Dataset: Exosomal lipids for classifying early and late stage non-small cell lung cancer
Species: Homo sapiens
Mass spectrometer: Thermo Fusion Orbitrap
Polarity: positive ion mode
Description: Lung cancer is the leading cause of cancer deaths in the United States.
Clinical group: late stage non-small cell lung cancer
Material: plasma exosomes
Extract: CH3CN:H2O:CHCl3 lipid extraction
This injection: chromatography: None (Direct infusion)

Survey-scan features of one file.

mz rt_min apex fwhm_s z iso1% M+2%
476.307 4.01 1.2e6 54 - - -
270.279 4.01 1.2e6 215 - - -
286.274 4.01 1.1e6 172 1 16 -
529.462 4.01 1.0e6 70 - - -
316.321 4.01 7.9e5 188 - - -
852.801 4.01 6.8e5 221 - - -
536.165 4.01 6.7e5 221 1 37 -
640.603 4.01 5.9e5 221 - - -
316.212 4.01 5.4e5 221 - - -
564.359 4.01 5.3e5 108 - - -
890.817 4.01 5.3e5 38 1 60 -
825.774 4.01 5.3e5 221 - - -
930.848 4.01 4.9e5 161 1 67 -
778.590 4.01 4.4e5 108 1 50 -
411.431 4.01 3.6e5 70 - - -
792.605 4.01 3.6e5 59 1 53 -
608.385 4.01 3.6e5 59 - - -
304.285 4.01 3.3e5 59 - - -
424.282 4.01 3.1e5 156 - - -
736.543 4.01 3.1e5 70 1 55 -
864.802 4.01 3.0e5 183 1 63 -
907.852 4.01 2.6e5 27 - - -
537.535 4.01 2.6e5 221 - - -
203.143 4.01 2.1e5 70 - - -
270.315 4.01 1.9e5 204 - - -
1194.818 4.01 1.9e5 210 - - -
272.258 4.01 1.9e5 81 - - -
648.380 4.01 1.9e5 48 - - -
1000.788 4.01 1.8e5 118 - - -
1339.203 4.01 1.8e5 113 - - -
959.883 4.01 1.7e5 38 - - -
1318.222 4.01 1.6e5 118 - - -
914.817 4.01 1.4e5 48 - - -
286.310 4.01 1.4e5 33 - - -
195.102 4.10 4.7e6 65 - - -
202.078 4.10 3.8e6 226 1 14 -
921.731 4.10 1.6e6 22 - - -
923.746 4.10 1.4e6 32 - - -
711.548 4.10 8.7e5 161 1 50 -
862.786 4.10 5.4e5 215 1 60 -
